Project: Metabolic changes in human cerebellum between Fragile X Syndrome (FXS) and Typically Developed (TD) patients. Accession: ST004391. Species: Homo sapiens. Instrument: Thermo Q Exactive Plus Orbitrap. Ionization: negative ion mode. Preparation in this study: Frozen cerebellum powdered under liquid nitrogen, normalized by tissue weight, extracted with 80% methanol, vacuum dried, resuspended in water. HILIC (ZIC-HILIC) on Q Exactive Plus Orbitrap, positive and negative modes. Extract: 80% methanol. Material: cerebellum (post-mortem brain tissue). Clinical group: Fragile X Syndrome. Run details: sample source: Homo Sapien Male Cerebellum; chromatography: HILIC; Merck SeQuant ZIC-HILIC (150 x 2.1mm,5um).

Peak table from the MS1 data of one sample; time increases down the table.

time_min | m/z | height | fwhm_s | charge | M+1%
8.15 | 151.039 | 2.1e4 | 7 | - | -
8.15 | 258.009 | 1.7e4 | 6 | - | -
8.15 | 190.858 | 1.7e4 | 6 | - | -
8.16 | 277.059 | 2.9e4 | 8 | - | -
8.18 | 230.039 | 1.4e5 | 6 | - | -
8.18 | 99.925 | 1.1e5 | 80 | - | -
8.18 | 207.036 | 6.2e4 | 19 | - | -
8.18 | 97.028 | 2.8e4 | 12 | - | -
8.18 | 150.001 | 2.0e4 | 29 | - | -
8.18 | 213.143 | 1.9e4 | 7 | - | -
8.18 | 93.016 | 1.9e4 | 9 | - | -
8.18 | 325.126 | 1.8e4 | 7 | - | -
8.18 | 284.980 | 5.3e4 | 10 | 1 | 18
8.18 | 356.150 | 3.7e4 | 10 | - | -
8.20 | 313.113 | 1.4e5 | 9 | 1 | 13
8.20 | 202.072 | 1.4e5 | 14 | - | -
8.20 | 120.065 | 1.1e5 | 133 | - | -
8.20 | 346.056 | 8.0e4 | 14 | - | -
8.20 | 347.051 | 3.9e4 | 15 | - | -
8.20 | 262.972 | 3.8e4 | 12 | - | -
8.20 | 284.964 | 2.7e4 | 17 | - | -
8.20 | 132.922 | 2.5e4 | 12 | - | -
8.20 | 132.899 | 2.3e4 | 12 | - | -
8.20 | 182.854 | 2.3e4 | 10 | - | -
8.20 | 105.988 | 2.2e4 | 45 | - | -
8.23 | 200.997 | 1.8e5 | 13 | - | -
8.23 | 100.932 | 1.8e5 | 15 | - | -
8.23 | 182.986 | 1.7e5 | 15 | - | -
8.23 | 87.044 | 1.4e5 | 87 | - | -
8.23 | 115.920 | 1.2e5 | 17 | - | -
8.23 | 244.987 | 1.1e5 | 12 | - | -
8.23 | 142.998 | 6.9e4 | 16 | - | -
8.23 | 183.017 | 5.2e4 | 17 | - | -
8.23 | 146.058 | 3.4e4 | 16 | - | -
8.23 | 147.029 | 2.9e4 | 9 | - | -
8.23 | 223.010 | 2.6e4 | 9 | - | -
8.23 | 116.931 | 2.5e4 | 12 | - | -
8.23 | 122.032 | 2.4e4 | 16 | - | -
8.23 | 329.087 | 2.1e4 | 8 | - | -
8.23 | 493.121 | 2.0e4 | 10 | 1 | 46
8.23 | 136.996 | 2.0e4 | 10 | - | -
8.23 | 122.966 | 1.9e4 | 9 | - | -
8.23 | 349.046 | 1.7e4 | 13 | - | -
8.23 | 365.136 | 1.8e4 | 13 | - | -
8.25 | 218.992 | 5.0e4 | 17 | - | -
8.25 | 201.965 | 3.2e4 | 13 | - | -
8.25 | 101.933 | 2.7e4 | 13 | - | -
8.25 | 172.105 | 2.6e4 | 23 | - | -
8.25 | 126.055 | 2.4e4 | 13 | - | -
8.25 | 124.001 | 2.3e4 | 12 | - | -
8.25 | 279.899 | 2.1e4 | 13 | - | -
8.25 | 220.987 | 2.0e4 | 15 | - | -
8.25 | 273.008 | 1.8e4 | 19 | - | -
8.25 | 107.049 | 1.8e4 | 6 | - | -
8.26 | 460.110 | 2.2e4 | 13 | - | -
8.28 | 131.045 | 1.8e5 | 7 | - | -
8.28 | 335.095 | 9.0e4 | 15 | - | -
8.28 | 79.956 | 5.7e4 | 13 | - | -
8.28 | 229.044 | 3.5e4 | 13 | - | -
8.28 | 112.987 | 3.3e4 | 12 | - | -
8.28 | 472.066 | 3.1e4 | 11 | 1 | 47
8.28 | 138.019 | 3.0e4 | 19 | - | -
8.28 | 83.013 | 2.2e4 | 32 | - | -
8.28 | 327.992 | 2.1e4 | 12 | - | -
8.28 | 207.139 | 2.0e4 | 9 | - | -
8.28 | 128.054 | 2.0e4 | 7 | - | -
8.28 | 116.920 | 1.7e4 | 7 | - | -
8.28 | 288.930 | 1.7e4 | 12 | - | -
8.28 | 308.033 | 4.0e4 | 13 | 1 | 9
8.28 | 337.089 | 3.6e4 | 11 | - | -
8.30 | 300.040 | 1.8e5 | 8 | 1 | 11
8.30 | 236.005 | 1.4e5 | 12 | 1 | 11
8.30 | 291.953 | 1.3e5 | 13 | 1 | 10
8.30 | 316.035 | 1.1e5 | 9 | - | -
8.30 | 272.935 | 7.1e4 | 13 | - | -
8.30 | 173.008 | 5.5e4 | 17 | - | -
8.30 | 238.020 | 4.8e4 | 13 | - | -
8.30 | 226.996 | 4.6e4 | 16 | - | -
8.30 | 325.996 | 4.4e4 | 12 | - | -
8.30 | 255.932 | 4.2e4 | 13 | - | -
8.30 | 451.011 | 4.0e4 | 9 | 1 | 38
8.30 | 319.078 | 3.7e4 | 13 | - | -
8.30 | 113.023 | 3.6e4 | 120 | - | -
8.30 | 429.957 | 2.5e4 | 8 | - | -
8.30 | 183.102 | 2.2e4 | 7 | - | -
8.30 | 369.033 | 1.8e4 | 13 | - | -
8.30 | 249.022 | 1.5e5 | 8 | - | -
8.30 | 263.925 | 5.5e4 | 17 | - | -
8.30 | 272.956 | 4.5e4 | 10 | - | -
8.30 | 351.057 | 3.2e4 | 7 | - | -
8.30 | 439.055 | 2.9e4 | 11 | - | -
8.32 | 218.067 | 1.9e5 | 12 | - | -
8.32 | 290.945 | 1.7e5 | 12 | 1 | 8
8.32 | 256.940 | 1.2e5 | 10 | 1 | 17
8.32 | 174.016 | 1.2e5 | 12 | - | -
8.32 | 87.007 | 1.1e5 | 16 | - | -
8.32 | 115.003 | 9.9e4 | 13 | - | -
8.32 | 286.978 | 7.4e4 | 10 | - | -
8.32 | 111.008 | 5.6e4 | 15 | - | -
8.32 | 190.035 | 5.2e4 | 16 | - | -
